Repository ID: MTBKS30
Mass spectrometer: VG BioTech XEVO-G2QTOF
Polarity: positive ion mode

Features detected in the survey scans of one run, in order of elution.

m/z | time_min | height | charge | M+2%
151.035 | 10.01 | 1.7e2 | - | -
90.499 | 10.01 | 1.8e2 | - | -
456.311 | 10.01 | 1.7e2 | - | -
223.985 | 10.01 | 1.7e2 | - | -
182.960 | 10.01 | 1.6e2 | - | -
539.358 | 10.01 | 1.3e2 | - | -
169.087 | 10.01 | 2.2e2 | - | -
281.242 | 10.02 | 2.0e2 | - | -
641.262 | 10.02 | 1.3e2 | - | -
674.220 | 10.02 | 3.4e2 | - | -
673.232 | 10.02 | 2.5e2 | - | -
190.957 | 10.02 | 1.9e2 | - | -
99.511 | 10.02 | 1.3e2 | - | -
675.236 | 10.03 | 2.6e2 | - | -
130.050 | 10.03 | 2.3e2 | - | -
163.035 | 10.03 | 1.9e2 | - | -
112.519 | 10.03 | 2.2e2 | - | -
149.022 | 10.03 | 2.0e2 | - | -
439.280 | 10.03 | 1.9e2 | - | -
658.199 | 10.03 | 1.8e2 | - | -
186.990 | 10.03 | 1.7e2 | - | -
685.255 | 10.03 | 1.4e2 | - | -
205.196 | 10.03 | 1.4e2 | - | -
381.073 | 10.03 | 1.3e2 | - | -
675.223 | 10.04 | 5.5e2 | - | -
673.205 | 10.04 | 4.1e2 | - | -
295.221 | 10.04 | 2.0e2 | - | -
279.234 | 10.04 | 1.7e2 | - | -
354.408 | 10.04 | 1.7e2 | - | -
658.219 | 10.04 | 3.2e2 | - | -
637.265 | 10.04 | 2.7e2 | - | -
186.977 | 10.04 | 2.5e2 | - | -
677.236 | 10.04 | 1.4e2 | - | -
721.229 | 10.04 | 1.3e2 | - | -
675.255 | 10.04 | 1.3e2 | - | -
691.223 | 10.05 | 2.0e2 | - | -
659.212 | 10.05 | 2.0e2 | - | -
149.018 | 10.05 | 2.0e2 | - | -
131.533 | 10.05 | 2.8e2 | - | -
283.266 | 10.06 | 2.1e2 | - | -
101.070 | 10.06 | 1.8e2 | - | -
165.981 | 10.06 | 1.4e2 | - | -
689.207 | 10.06 | 1.3e2 | - | -
142.128 | 10.06 | 2.8e2 | - | -
149.026 | 10.06 | 2.5e2 | - | -
532.319 | 10.07 | 1.8e2 | - | -
689.224 | 10.07 | 1.2e2 | - | -
224.165 | 10.07 | 4.3e2 | - | -
130.048 | 10.07 | 2.4e2 | - | -
90.503 | 10.08 | 4.4e2 | - | -
132.530 | 10.08 | 1.4e2 | - | -
169.080 | 10.08 | 1.4e2 | - | -
369.170 | 10.08 | 1.3e2 | - | -
140.996 | 10.08 | 2.3e2 | - | -
178.992 | 10.08 | 1.4e2 | - | -
449.114 | 10.11 | 1.3e2 | - | -
102.126 | 10.11 | 1.2e2 | - | -
163.041 | 10.11 | 2.3e2 | - | -
111.521 | 10.12 | 5.0e2 | - | -
91.503 | 10.12 | 2.7e2 | - | -
150.025 | 10.12 | 1.8e2 | - | -
188.955 | 10.12 | 1.7e2 | - | -
171.152 | 10.12 | 1.3e2 | - | -
128.106 | 10.12 | 1.3e2 | - | -
625.275 | 10.13 | 3.5e2 | - | -
135.080 | 10.13 | 2.4e2 | - | -
625.252 | 10.13 | 1.7e2 | 1 | -
255.229 | 10.13 | 2.0e2 | - | -
297.242 | 10.13 | 1.9e2 | - | -
135.077 | 10.13 | 1.9e2 | - | -
94.046 | 10.13 | 1.9e2 | - | -
140.992 | 10.14 | 2.5e2 | - | -
169.087 | 10.14 | 2.5e2 | - | -
721.230 | 10.14 | 1.6e2 | - | -
147.930 | 10.14 | 2.3e2 | - | -
141.979 | 10.14 | 1.6e2 | - | -
283.270 | 10.14 | 1.5e2 | - | -
705.219 | 10.14 | 1.4e2 | - | -
102.127 | 10.14 | 1.2e2 | - | -
281.243 | 10.15 | 1.5e2 | - | -
703.234 | 10.15 | 4.1e2 | - | -
113.016 | 10.15 | 3.7e2 | - | -
156.990 | 10.15 | 2.1e2 | - | -
188.959 | 10.15 | 2.0e2 | - | -
381.080 | 10.15 | 1.8e2 | - | -
224.162 | 10.16 | 4.0e2 | - | -
719.223 | 10.16 | 2.6e2 | - | -
94.043 | 10.16 | 1.4e2 | - | -
148.060 | 10.16 | 1.7e2 | - | -
110.018 | 10.16 | 1.6e2 | - | -
704.230 | 10.17 | 3.1e2 | 1 | -
683.270 | 10.17 | 2.5e2 | - | -
944.377 | 10.17 | 2.2e2 | - | -
169.083 | 10.17 | 1.6e2 | - | -
722.223 | 10.17 | 1.2e2 | - | -
186.981 | 10.17 | 4.2e2 | 1 | -
176.088 | 10.17 | 1.6e2 | - | -
704.220 | 10.18 | 2.3e2 | - | -
639.284 | 10.18 | 1.4e2 | - | -
130.048 | 10.18 | 2.2e2 | - | -
532.333 | 10.18 | 1.7e2 | - | -
283.260 | 10.19 | 3.4e2 | - | -
101.069 | 10.19 | 2.0e2 | - | -
297.244 | 10.19 | 2.0e2 | - | -
176.093 | 10.19 | 1.9e2 | - | -
251.137 | 10.19 | 2.1e2 | - | -
151.035 | 10.19 | 1.8e2 | - | -
149.023 | 10.19 | 1.8e2 | - | -
225.165 | 10.19 | 1.8e2 | - | -
284.904 | 10.19 | 1.6e2 | - | -
114.017 | 10.19 | 1.5e2 | - | -
945.381 | 10.19 | 1.3e2 | - | -
683.282 | 10.20 | 2.0e2 | 1 | -
532.312 | 10.20 | 1.4e2 | - | -
721.242 | 10.20 | 1.2e2 | - | -
132.530 | 10.20 | 1.4e2 | - | -
353.085 | 10.20 | 1.8e2 | - | -
158.963 | 10.20 | 1.3e2 | - | -
703.208 | 10.21 | 2.5e2 | - | -
169.084 | 10.22 | 3.4e2 | - | -
94.045 | 10.22 | 2.0e2 | - | -
128.104 | 10.22 | 1.4e2 | - | -
135.079 | 10.22 | 2.0e2 | - | -
188.957 | 10.22 | 1.7e2 | - | -
130.045 | 10.22 | 1.4e2 | - | -
223.988 | 10.22 | 3.3e2 | - | -
141.986 | 10.22 | 2.3e2 | - | -
128.108 | 10.22 | 1.9e2 | - | -
381.076 | 10.23 | 2.1e2 | - | -
945.377 | 10.23 | 1.9e2 | - | -
147.934 | 10.23 | 1.8e2 | - | -
176.089 | 10.23 | 1.3e2 | - | -
140.995 | 10.24 | 2.2e2 | - | -
131.531 | 10.24 | 2.0e2 | - | -
169.087 | 10.24 | 1.8e2 | - | -
85.075 | 10.24 | 1.5e2 | - | -
944.369 | 10.24 | 2.4e2 | - | -
509.382 | 10.24 | 2.1e2 | - | -
283.265 | 10.24 | 6.3e2 | - | -
135.082 | 10.24 | 2.5e2 | - | -
170.089 | 10.25 | 1.3e2 | - | -
284.913 | 10.25 | 2.2e2 | - | -
163.042 | 10.25 | 2.0e2 | - | -
110.020 | 10.25 | 1.7e2 | - | -
205.193 | 10.25 | 1.6e2 | - | -
224.164 | 10.26 | 4.0e2 | - | -
188.955 | 10.26 | 1.8e2 | - | -
190.959 | 10.26 | 1.6e2 | - | -
90.505 | 10.26 | 5.0e2 | - | -
148.061 | 10.28 | 2.3e2 | - | -
701.272 | 10.28 | 2.0e2 | - | -
701.287 | 10.29 | 2.0e2 | - | -
169.084 | 10.29 | 2.0e2 | - | -
113.012 | 10.29 | 1.3e2 | - | -
141.982 | 10.30 | 2.5e2 | - | -
469.261 | 10.30 | 1.4e2 | - | -
142.124 | 10.30 | 2.3e2 | - | -
591.272 | 10.30 | 1.8e2 | - | -
176.093 | 10.30 | 1.7e2 | - | -
131.533 | 10.30 | 2.8e2 | - | -
256.913 | 10.30 | 1.4e2 | - | -
381.073 | 10.30 | 1.3e2 | - | -
121.064 | 10.31 | 2.8e2 | - | -
135.081 | 10.31 | 1.9e2 | - | -
592.262 | 10.31 | 2.0e2 | - | -
251.144 | 10.31 | 1.4e2 | - | -
268.088 | 10.32 | 1.6e2 | - | -
591.251 | 10.32 | 1.5e2 | - | -
143.957 | 10.32 | 1.5e2 | - | -
190.956 | 10.32 | 1.4e2 | - | -
128.105 | 10.32 | 1.7e2 | - | -
91.004 | 10.32 | 1.3e2 | - | -
279.231 | 10.33 | 2.0e2 | - | -
504.305 | 10.33 | 1.4e2 | - | -
151.032 | 10.33 | 1.4e2 | - | -
186.979 | 10.33 | 2.7e2 | - | -
251.135 | 10.34 | 1.6e2 | - | -
111.522 | 10.34 | 4.5e2 | - | -
313.274 | 10.34 | 2.4e2 | - | -
130.049 | 10.34 | 1.7e2 | - | -
667.285 | 10.34 | 1.3e2 | - | -
85.074 | 10.35 | 2.0e2 | - | -
149.021 | 10.35 | 1.5e2 | - | -
224.163 | 10.35 | 5.8e2 | - | -
186.983 | 10.35 | 4.4e2 | - | -
223.990 | 10.35 | 3.7e2 | - | -
190.956 | 10.35 | 2.1e2 | - | -
149.928 | 10.36 | 1.4e2 | - | -
135.079 | 10.36 | 2.6e2 | - | -
624.265 | 10.36 | 2.4e2 | - | -
91.502 | 10.36 | 2.3e2 | - | -
321.219 | 10.36 | 1.3e2 | - | -
178.991 | 10.36 | 1.3e2 | - | -
532.324 | 10.37 | 1.7e2 | - | -
945.375 | 10.37 | 1.4e2 | - | -
669.289 | 10.37 | 1.4e2 | - | -
224.168 | 10.37 | 2.5e2 | - | -
333.239 | 10.37 | 1.9e2 | - | -
624.239 | 10.37 | 1.9e2 | - | -
101.070 | 10.37 | 1.5e2 | - | -
151.034 | 10.37 | 1.4e2 | - | -
141.987 | 10.38 | 2.3e2 | - | -
284.909 | 10.38 | 2.2e2 | - | -
142.122 | 10.38 | 4.0e2 | - | -
547.336 | 10.38 | 1.4e2 | - | -
223.994 | 10.38 | 2.1e2 | - | -
711.317 | 10.39 | 1.5e2 | - | -
251.139 | 10.39 | 1.3e2 | - | -
90.505 | 10.39 | 6.3e2 | - | -
622.242 | 10.39 | 2.0e2 | - | -
188.959 | 10.39 | 2.0e2 | - | -
591.269 | 10.40 | 5.1e2 | - | -
224.164 | 10.40 | 3.9e2 | - | -
190.956 | 10.40 | 2.0e2 | - | -
381.073 | 10.40 | 1.3e2 | - | -
224.160 | 10.40 | 3.3e2 | - | -
273.130 | 10.40 | 2.2e2 | - | -
94.046 | 10.40 | 1.4e2 | - | -
592.283 | 10.41 | 1.4e2 | - | -
176.091 | 10.41 | 2.0e2 | - | -
156.989 | 10.41 | 1.7e2 | - | -
121.065 | 10.41 | 1.6e2 | - | -
639.279 | 10.42 | 6.6e2 | 1 | -
591.257 | 10.42 | 6.1e2 | - | -
637.266 | 10.42 | 2.4e2 | 1 | -
240.161 | 10.42 | 1.3e2 | - | -
171.149 | 10.42 | 1.4e2 | - | -
639.289 | 10.42 | 4.7e2 | - | -
91.504 | 10.42 | 3.2e2 | - | -
655.315 | 10.42 | 1.9e2 | - | -
273.133 | 10.42 | 1.7e2 | - | -
94.044 | 10.42 | 1.3e2 | - | -
223.987 | 10.43 | 3.5e2 | - | -
186.976 | 10.43 | 2.4e2 | - | -
592.269 | 10.43 | 2.1e2 | - | -
283.260 | 10.43 | 5.4e2 | - | -
169.082 | 10.43 | 1.7e2 | - | -
608.289 | 10.43 | 1.7e2 | - | -
151.037 | 10.43 | 1.6e2 | - | -
113.017 | 10.46 | 4.1e2 | - | -
141.984 | 10.46 | 3.3e2 | - | -
156.993 | 10.46 | 2.0e2 | - | -
532.331 | 10.46 | 2.0e2 | - | -
85.074 | 10.46 | 1.5e2 | - | -
313.268 | 10.46 | 1.3e2 | - | -
112.519 | 10.46 | 3.3e2 | - | -
355.099 | 10.47 | 1.3e2 | - | -
353.273 | 10.47 | 2.7e2 | - | -
449.106 | 10.47 | 1.4e2 | - | -
267.266 | 10.47 | 1.3e2 | - | -
255.209 | 10.47 | 3.2e2 | - | -
148.060 | 10.47 | 2.3e2 | - | -
301.216 | 10.48 | 4.7e2 | - | -
169.085 | 10.48 | 2.7e2 | - | -
532.319 | 10.48 | 1.8e2 | - | -
173.131 | 10.48 | 5.1e2 | - | -
156.988 | 10.48 | 2.3e2 | - | -
85.077 | 10.48 | 1.6e2 | - | -
648.230 | 10.49 | 1.8e2 | - | -
132.530 | 10.49 | 1.4e2 | - | -
286.906 | 10.49 | 1.3e2 | - | -
283.264 | 10.49 | 6.8e2 | 1 | -
608.286 | 10.49 | 2.7e2 | - | -
532.333 | 10.49 | 2.3e2 | - | -
130.051 | 10.49 | 2.2e2 | - | -
110.019 | 10.49 | 1.8e2 | - | -
284.907 | 10.49 | 1.6e2 | - | -
273.135 | 10.49 | 1.5e2 | - | -
190.960 | 10.49 | 1.4e2 | - | -
139.989 | 10.49 | 4.7e2 | - | -
182.960 | 10.49 | 3.4e2 | - | -
639.244 | 10.49 | 2.9e2 | - | -
301.218 | 10.49 | 2.4e2 | - | -
131.534 | 10.49 | 2.0e2 | - | -
307.226 | 10.49 | 1.8e2 | - | -
608.267 | 10.50 | 1.3e2 | - | -
101.074 | 10.50 | 2.0e2 | - | -
141.980 | 10.50 | 1.7e2 | - | -
106.086 | 10.50 | 1.6e2 | - | -
439.193 | 10.50 | 1.6e2 | - | -
149.023 | 10.50 | 1.3e2 | - | -
163.039 | 10.51 | 4.0e2 | - | -
173.135 | 10.51 | 3.5e2 | - | -
267.274 | 10.51 | 1.3e2 | - | -
281.247 | 10.51 | 1.7e2 | - | -
608.302 | 10.51 | 1.7e2 | 1 | -
532.342 | 10.51 | 1.6e2 | - | -
188.958 | 10.51 | 2.5e2 | - | -
223.988 | 10.52 | 3.9e2 | - | -
186.982 | 10.52 | 3.3e2 | - | -
273.131 | 10.52 | 2.5e2 | - | -
273.635 | 10.52 | 1.8e2 | - | -
267.263 | 10.52 | 1.7e2 | - | -
178.994 | 10.52 | 1.4e2 | - | -
224.170 | 10.53 | 1.6e2 | - | -
636.206 | 10.53 | 1.5e2 | - | -
102.127 | 10.53 | 2.2e2 | - | -
284.916 | 10.53 | 1.7e2 | - | -
469.257 | 10.53 | 1.6e2 | - | -
313.269 | 10.53 | 1.9e2 | - | -
224.162 | 10.53 | 1.7e2 | - | -
609.281 | 10.53 | 1.4e2 | - | -
532.328 | 10.54 | 2.6e2 | - | -
182.958 | 10.54 | 2.2e2 | - | -
131.537 | 10.54 | 1.9e2 | - | -
147.930 | 10.54 | 1.9e2 | - | -
608.295 | 10.54 | 2.4e2 | - | -
135.077 | 10.54 | 1.8e2 | - | -
91.504 | 10.55 | 2.0e2 | - | -
101.070 | 10.55 | 1.9e2 | - | -
538.457 | 10.55 | 3.8e2 | - | -
591.262 | 10.55 | 3.3e2 | - | -
353.256 | 10.55 | 1.3e2 | - | -
635.203 | 10.55 | 2.3e2 | - | -
148.058 | 10.56 | 2.0e2 | - | -
580.291 | 10.56 | 1.8e2 | - | -
223.993 | 10.56 | 1.7e2 | - | -
190.956 | 10.56 | 1.5e2 | - | -
696.307 | 10.56 | 1.3e2 | - | -
608.282 | 10.56 | 2.6e2 | - | -
90.503 | 10.56 | 2.2e2 | - | -
313.277 | 10.56 | 1.9e2 | - | -
532.316 | 10.56 | 1.3e2 | - | -
493.391 | 10.57 | 5.2e2 | 1 | -
224.165 | 10.57 | 2.5e2 | - | -
510.419 | 10.57 | 2.0e2 | - | -
469.260 | 10.57 | 1.6e2 | - | -
431.312 | 10.58 | 5.4e2 | 1 | -
579.284 | 10.58 | 5.1e2 | - | -
539.450 | 10.58 | 3.4e2 | - | -
186.980 | 10.58 | 2.9e2 | 1 | -
524.438 | 10.58 | 2.6e2 | 1 | -
267.267 | 10.58 | 1.7e2 | - | -
449.325 | 10.58 | 4.8e2 | - | -
284.910 | 10.58 | 2.7e2 | - | -
439.358 | 10.58 | 1.6e2 | - | -
498.375 | 10.58 | 1.5e2 | - | -
493.385 | 10.59 | 5.4e2 | - | -
531.339 | 10.59 | 3.3e2 | 1 | -
458.372 | 10.59 | 2.3e2 | - | -
281.246 | 10.59 | 2.2e2 | - | -
515.369 | 10.59 | 2.0e2 | - | -
510.410 | 10.59 | 1.9e2 | - | -
255.228 | 10.59 | 1.3e2 | - | -
505.298 | 10.59 | 2.7e2 | - | -
484.367 | 10.59 | 1.8e2 | - | -
353.270 | 10.59 | 1.7e2 | - | -
171.150 | 10.59 | 1.6e2 | - | -
190.955 | 10.59 | 1.5e2 | - | -
114.016 | 10.59 | 1.5e2 | - | -
111.116 | 10.59 | 1.4e2 | - | -
267.275 | 10.59 | 1.3e2 | - | -
186.988 | 10.59 | 1.3e2 | - | -
512.397 | 10.60 | 3.9e2 | - | -
667.291 | 10.60 | 2.0e2 | - | -
512.389 | 10.60 | 2.9e2 | - | -
186.983 | 10.60 | 2.1e2 | - | -
591.257 | 10.60 | 1.4e2 | - | -
531.349 | 10.61 | 3.2e2 | - | -
622.229 | 10.61 | 2.5e2 | - | -
538.438 | 10.63 | 3.7e2 | - | -
475.370 | 10.63 | 3.0e2 | - | -
635.253 | 10.63 | 2.6e2 | 1 | -
579.289 | 10.63 | 2.4e2 | - | -
622.252 | 10.63 | 2.4e2 | - | -
140.992 | 10.64 | 2.0e2 | - | -
255.233 | 10.64 | 1.8e2 | - | -
524.429 | 10.64 | 1.5e2 | - | -
622.241 | 10.64 | 3.7e2 | - | -
140.998 | 10.64 | 2.0e2 | - | -
188.958 | 10.64 | 2.1e2 | - | -
457.377 | 10.64 | 1.7e2 | - | -
538.449 | 10.65 | 5.0e2 | - | -
224.161 | 10.65 | 3.2e2 | - | -
182.964 | 10.65 | 2.3e2 | - | -
284.915 | 10.65 | 1.9e2 | - | -
579.269 | 10.65 | 1.7e2 | - | -
182.960 | 10.65 | 2.0e2 | - | -
128.104 | 10.65 | 1.6e2 | - | -
158.958 | 10.66 | 1.3e2 | - | -
171.148 | 10.67 | 1.4e2 | - | -
195.996 | 10.67 | 1.3e2 | - | -
623.260 | 10.67 | 3.6e2 | - | -
255.228 | 10.67 | 2.0e2 | - | -
267.268 | 10.67 | 2.0e2 | - | -
156.990 | 10.68 | 2.2e2 | - | -
223.987 | 10.68 | 4.0e2 | 1 | -
195.990 | 10.68 | 2.1e2 | - | -
121.066 | 10.68 | 1.3e2 | - | -
135.081 | 10.69 | 2.0e2 | - | -
635.253 | 10.69 | 1.8e2 | - | -
190.956 | 10.69 | 1.6e2 | - | -
101.072 | 10.69 | 1.5e2 | - | -
153.130 | 10.69 | 1.4e2 | - | -
135.077 | 10.69 | 2.8e2 | - | -
667.280 | 10.69 | 1.7e2 | - | -
267.273 | 10.70 | 2.2e2 | - | -
353.266 | 10.70 | 1.6e2 | - | -
112.520 | 10.71 | 3.9e2 | - | -
609.265 | 10.71 | 3.2e2 | - | -
